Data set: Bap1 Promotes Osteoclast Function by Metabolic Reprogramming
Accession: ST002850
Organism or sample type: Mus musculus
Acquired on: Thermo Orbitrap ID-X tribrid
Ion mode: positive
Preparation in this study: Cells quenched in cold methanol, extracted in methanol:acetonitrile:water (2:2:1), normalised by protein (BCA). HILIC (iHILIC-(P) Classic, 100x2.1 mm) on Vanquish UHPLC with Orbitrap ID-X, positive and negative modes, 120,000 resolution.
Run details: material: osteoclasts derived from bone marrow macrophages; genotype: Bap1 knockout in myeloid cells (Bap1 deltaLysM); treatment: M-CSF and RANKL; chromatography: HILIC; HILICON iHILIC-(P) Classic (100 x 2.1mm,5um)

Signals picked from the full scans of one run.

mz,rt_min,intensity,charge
368.425,3.39,3.4e5,1
103.054,3.39,3.4e5,-
604.385,3.42,5.5e5,1
274.274,3.45,1.3e6,1
118.086,3.48,2.2e5,-
360.363,3.51,9.8e5,1
118.086,3.61,1.9e7,1
119.090,3.61,1.1e6,1
92.037,3.61,7.0e5,-
312.363,3.61,2.3e5,1
118.086,3.67,2.3e7,1
332.331,3.67,6.3e6,1
119.090,3.67,1.4e6,1
137.046,3.67,1.3e6,-
284.331,3.73,6.5e5,1
179.041,3.73,2.5e5,-
137.046,3.79,9.8e6,1
269.088,3.79,1.2e6,1
92.037,3.79,7.4e5,-
120.081,3.79,1.6e5,-
304.300,3.81,1.4e7,1
204.123,3.81,1.4e7,1
132.102,3.81,4.5e6,1
86.096,3.81,1.2e6,-
212.095,3.81,7.0e5,-
299.208,3.84,1.7e5,1
230.247,3.87,3.3e5,-
177.043,3.90,3.2e5,-
179.041,3.93,3.0e5,-
230.248,3.96,1.7e6,1
212.095,3.99,6.2e5,-
132.102,4.02,3.5e6,1
132.102,4.08,3.2e6,1
86.096,4.11,1.2e6,1
204.087,4.11,2.2e5,1
92.037,4.21,6.4e5,-
86.096,4.21,3.2e5,-
112.051,4.27,3.0e5,1
212.095,4.30,3.8e5,-
261.144,4.33,6.0e5,1
713.067,4.36,1.6e6,1
711.070,4.36,1.3e6,1
338.050,4.36,1.1e6,-
340.047,4.36,9.0e5,-
717.061,4.36,6.7e5,1
709.073,4.36,6.3e5,1
285.047,4.36,6.0e5,-
336.053,4.36,5.4e5,-
177.044,4.36,4.9e5,-
179.041,4.36,4.4e5,-
283.050,4.36,3.9e5,-
287.044,4.36,3.8e5,-
342.044,4.36,3.5e5,-
446.054,4.36,2.1e5,1
444.057,4.36,1.8e5,1
388.129,4.39,9.5e5,1
92.037,4.39,6.6e5,-
188.070,4.39,2.2e5,-
150.058,4.42,6.5e5,1
122.096,4.42,3.4e5,-
205.097,4.45,1.4e6,1
289.049,4.45,3.6e5,-
171.113,4.45,2.2e5,-
188.071,4.48,2.6e6,1
146.060,4.48,2.5e5,1
118.065,4.48,2.1e5,1
92.037,4.51,7.1e5,-
122.097,4.51,3.4e5,-
266.234,4.54,2.7e5,1
118.086,4.54,2.6e5,-
178.107,4.57,8.9e5,1
306.049,4.57,3.8e5,1
102.128,4.57,2.0e5,-
118.086,4.63,5.4e6,1
72.081,4.63,1.9e6,1
212.095,4.63,1.0e6,-
386.113,4.63,6.3e5,1
247.058,4.63,5.3e5,1
247.129,4.63,5.2e5,1
98.071,4.63,1.8e5,-
72.081,4.66,1.7e6,1
70.065,4.66,9.7e5,1
204.087,4.66,1.9e5,1
116.071,4.69,1.6e7,1
70.065,4.69,1.8e6,1
70.065,4.72,2.2e6,1
118.086,4.72,1.9e6,-
359.102,4.72,7.5e5,1
116.071,4.75,1.9e7,1
70.065,4.75,1.9e6,1
118.086,4.75,1.0e6,-
244.094,4.75,2.4e5,1
174.033,4.81,1.6e6,1
117.074,4.81,1.1e6,-
786.164,4.81,2.1e5,1
152.057,4.84,2.3e6,1
212.095,4.84,1.1e6,-
92.037,4.84,6.8e5,-
425.177,4.84,5.7e5,1
101.017,4.84,2.2e5,-
146.081,4.84,2.0e5,-
343.161,4.84,1.7e5,-
274.092,4.87,1.0e7,-
70.065,4.87,1.1e6,-
124.087,4.87,2.6e5,1
152.057,4.89,2.7e6,1
284.099,4.89,1.6e6,1
282.118,4.89,2.6e5,1
310.113,4.95,2.1e7,1
274.092,4.95,1.8e7,1
292.103,4.95,1.0e7,1
619.219,4.95,1.9e6,1
256.082,4.95,6.6e5,1
636.246,4.95,4.0e5,1
170.092,4.95,3.8e5,1
121.028,4.95,3.3e5,1
197.044,4.95,2.8e5,1
945.350,4.95,2.1e5,1
214.071,4.95,1.8e5,-
232.082,4.95,1.7e5,-
212.095,4.98,1.6e6,-
332.095,4.98,6.2e5,1
641.201,4.98,2.9e5,1
250.092,4.98,2.1e5,-
162.112,5.03,1.4e7,1
163.116,5.03,1.0e6,1
182.081,5.06,3.0e6,1
491.187,5.06,1.0e6,1
349.118,5.06,7.2e5,1
189.123,5.06,3.8e5,1
123.044,5.06,3.0e5,1
119.049,5.06,2.9e5,1
118.065,5.06,2.8e5,1
162.113,5.09,2.8e7,1
136.076,5.09,1.1e6,1
91.054,5.09,6.0e5,1
165.055,5.09,5.8e5,1
147.022,5.09,5.4e5,1
302.207,5.09,1.8e5,1
147.044,5.09,1.8e5,1
212.095,5.12,1.9e6,1
119.049,5.12,2.4e5,1
146.117,5.15,6.6e5,-
678.291,5.18,3.2e5,2
102.128,5.18,2.5e5,-
166.053,5.21,5.5e5,1
160.133,5.21,3.3e5,1
178.071,5.24,5.6e5,1
320.091,5.24,5.2e5,1
144.982,5.27,3.3e5,-
636.085,5.27,3.2e5,1
255.218,5.27,2.4e5,1
118.086,5.27,1.8e5,1
104.071,5.29,1.9e5,-
290.135,5.32,8.4e5,1
333.086,5.35,5.8e5,1
98.071,5.35,2.1e5,-
236.059,5.35,2.0e5,1
126.022,5.38,6.6e6,-
604.385,5.41,2.1e5,1
126.022,5.47,2.8e7,1
365.113,5.47,8.3e5,1
92.037,5.47,4.5e5,-
175.108,5.47,2.7e5,1
501.066,5.50,3.9e6,1
626.081,5.50,2.8e6,1
126.025,5.50,3.2e5,1
876.110,5.50,3.1e5,1
127.021,5.50,2.1e5,-
170.058,5.50,1.9e5,-
126.022,5.53,3.1e7,1
251.037,5.53,6.0e6,1
376.051,5.53,1.6e6,1
212.095,5.53,1.4e6,-
751.095,5.53,5.5e5,1
108.011,5.53,4.6e5,-
518.093,5.53,2.5e5,1
495.110,5.56,1.7e5,-
120.066,5.59,2.6e6,1
214.130,5.59,2.1e6,1
102.055,5.59,4.0e5,-
74.060,5.59,3.2e5,-
723.114,5.62,4.4e5,1
848.129,5.62,2.0e5,-
598.100,5.64,6.3e5,1
258.110,5.64,2.8e5,-
473.085,5.64,2.0e5,-
348.070,5.67,3.3e7,1
120.066,5.67,1.1e6,-
820.148,5.67,2.5e5,1
186.124,5.67,1.7e5,-
695.134,5.70,2.0e6,1
559.158,5.70,1.1e6,1
136.062,5.70,7.0e5,1
349.068,5.70,6.1e5,-
370.052,5.70,3.1e5,1
426.048,5.70,2.6e5,1
348.083,5.70,2.4e5,-
102.055,5.70,1.7e5,-
92.037,5.73,6.1e5,-
102.128,5.73,3.3e5,-
326.108,5.76,1.0e6,1
132.066,5.76,8.2e5,-
290.087,5.76,7.7e5,1
122.096,5.76,4.0e5,-
308.097,5.76,3.6e5,1
148.060,5.79,4.9e6,1
132.076,5.79,1.4e6,-
90.055,5.79,3.7e5,-
130.159,5.79,2.4e5,1
84.044,5.81,1.1e6,1
102.055,5.81,5.6e5,-
473.161,5.81,2.0e5,-
308.091,5.84,6.5e6,1
330.073,5.84,1.6e5,-
148.060,5.87,1.1e7,1
130.050,5.90,2.1e6,1
132.074,5.90,1.3e6,-
133.074,5.90,1.1e6,-
132.072,5.90,3.2e5,-
132.077,5.93,1.3e8,1
90.055,5.93,4.2e6,1
263.146,5.93,7.8e5,1
104.107,5.93,4.3e5,-
280.092,5.93,2.6e5,-
173.478,5.93,2.5e5,-
258.110,5.96,2.9e7,1
110.027,5.96,1.6e6,-
133.074,5.96,1.3e6,1
389.180,5.96,1.1e6,1
114.066,5.96,1.1e6,1
132.081,5.96,7.4e5,-
515.213,5.96,4.5e5,-
132.082,5.96,3.3e5,-
362.084,5.96,2.6e5,-
284.107,5.96,2.6e5,-
132.083,5.96,2.3e5,-
156.077,5.99,5.5e5,-
132.077,6.02,9.1e7,1
90.055,6.02,2.6e6,-
110.071,6.02,2.5e5,-
129.066,6.05,5.5e5,-
345.078,6.05,2.4e5,-
90.091,6.05,1.7e5,-
249.108,6.08,1.8e5,-
130.050,6.10,4.7e6,1
147.077,6.13,1.3e7,1
664.117,6.13,5.3e6,1
134.045,6.13,3.1e6,1
133.061,6.13,5.9e5,1
88.039,6.13,4.4e5,-
217.129,6.13,1.8e5,-
130.050,6.16,7.4e6,1
84.044,6.16,1.3e6,-
101.071,6.16,2.3e5,-
123.055,6.19,2.3e5,-
146.093,6.22,8.0e5,1
144.982,6.22,2.6e5,-
90.055,6.25,4.2e6,1
212.095,6.28,1.2e6,1
104.071,6.28,9.9e5,1
87.044,6.28,3.6e5,-
86.060,6.28,3.0e5,-
184.073,6.31,1.0e7,1
90.055,6.31,3.6e6,1
132.077,6.34,2.1e6,-
106.050,6.34,2.3e5,-
367.139,6.34,2.2e5,1
325.043,6.37,1.4e6,1
262.051,6.37,2.9e5,-
97.028,6.37,1.7e5,-
102.128,6.40,3.7e5,-
88.112,6.40,2.5e5,-
216.063,6.46,1.2e6,1
118.061,6.46,3.5e5,-
205.082,6.46,2.6e5,-
604.384,6.46,1.7e5,1
203.114,6.49,3.9e6,-
144.982,6.49,3.4e5,-
185.077,6.49,3.1e5,-
431.119,6.49,2.0e5,-
156.077,6.49,1.9e5,-
122.096,6.52,4.6e5,-
175.108,6.52,4.1e5,-
191.066,6.52,2.0e5,1
102.128,6.56,5.0e5,1
260.053,6.56,1.8e5,1
88.112,6.59,2.7e5,-
309.129,6.62,1.9e5,1
608.089,6.77,6.5e5,1
212.043,6.77,5.6e5,1
92.037,6.80,4.8e5,-
88.112,6.80,2.6e5,-
142.026,6.83,1.1e6,1
142.026,6.89,1.9e6,1
615.155,6.89,1.8e6,1
212.095,6.89,8.6e5,-
184.073,6.89,8.0e5,-
283.045,6.89,2.2e5,1
756.174,6.89,2.0e5,1
258.110,6.92,3.1e5,1
324.059,6.95,9.3e5,1
102.128,6.98,4.1e5,-
98.071,7.01,2.7e5,-
112.051,7.01,2.6e5,1
138.091,7.01,1.6e5,-
428.037,7.04,4.0e6,1
212.095,7.04,1.1e6,1
122.096,7.04,4.9e5,-
144.982,7.04,3.9e5,1
132.077,7.07,9.1e5,-
88.112,7.16,2.4e5,-
146.980,7.16,1.7e5,-
447.068,7.26,2.9e5,1
122.096,7.29,4.7e5,-
92.037,7.29,4.2e5,-
144.982,7.29,3.8e5,-
106.086,7.29,2.8e5,-
98.071,7.29,2.5e5,-
102.128,7.35,3.2e5,-
584.089,7.39,8.5e5,1
212.095,7.39,6.8e5,-
405.009,7.39,5.8e5,1
399.145,7.42,3.6e5,1
88.112,7.45,2.9e5,-
98.071,7.45,2.0e5,-
364.065,7.48,2.6e6,1
212.095,7.48,7.9e5,-
276.155,7.48,4.2e5,1
152.057,7.48,2.8e5,1
197.176,7.48,2.2e5,1
102.128,7.51,3.1e5,-
386.047,7.51,1.7e5,1
88.112,7.57,3.9e5,1
92.037,7.61,4.2e5,-
102.128,7.61,3.4e5,-
427.095,7.64,2.3e5,1
405.010,7.67,3.9e5,1
422.036,7.67,3.3e5,1
98.071,7.83,2.4e5,-
508.003,7.86,7.4e5,1
122.096,7.86,4.8e5,-
138.091,7.86,1.8e5,-
144.982,7.89,3.5e5,-
242.642,7.92,3.5e5,2
123.055,7.92,1.9e5,-
212.095,7.96,8.0e5,-
122.097,7.99,4.5e5,-
744.083,7.99,4.4e5,1
404.026,7.99,1.7e5,1
68.128,8.11,2.1e5,-
635.141,8.11,1.9e5,1
613.160,8.14,9.8e6,1
212.095,8.14,9.1e5,-
307.083,8.14,2.5e5,2
68.129,8.14,2.2e5,-
176.971,8.20,2.1e5,-
122.096,8.23,4.2e5,-
356.076,8.23,3.0e5,1
104.107,8.26,1.7e5,-
212.095,8.29,9.1e5,-
186.160,8.29,3.3e5,1
710.078,8.32,5.6e5,1
709.935,8.32,4.7e5,1
710.221,8.32,3.7e5,1
709.792,8.32,3.6e5,1
828.089,8.32,2.9e5,1
710.364,8.32,2.4e5,-
827.922,8.32,2.1e5,3
828.423,8.32,2.0e5,-
104.107,8.36,5.9e6,1
92.037,8.42,3.3e5,-
104.107,8.45,1.3e7,1
176.971,8.45,4.5e5,-
105.110,8.54,8.4e5,1
104.107,8.57,1.3e7,1
176.971,8.64,5.1e5,-
352.935,8.70,2.3e5,1
123.055,8.70,1.6e5,-
122.096,8.73,5.0e5,1
104.107,8.76,2.2e6,-
176.971,8.83,4.7e5,-
144.982,8.89,3.8e5,-
92.037,8.89,3.0e5,-
212.095,8.95,2.8e5,-
212.095,9.18,2.2e5,-
138.091,9.18,1.9e5,-
144.982,9.34,3.7e5,-
92.037,9.34,3.0e5,-
98.071,9.34,2.6e5,-
138.091,9.34,1.9e5,-
146.980,9.34,1.6e5,-
122.096,9.37,5.3e5,-
176.971,9.40,4.2e5,-
144.982,9.40,3.7e5,-
92.037,9.43,2.9e5,-
123.055,9.43,1.8e5,-
122.097,9.59,4.8e5,-
138.091,9.59,1.7e5,-
130.109,9.63,2.7e5,-
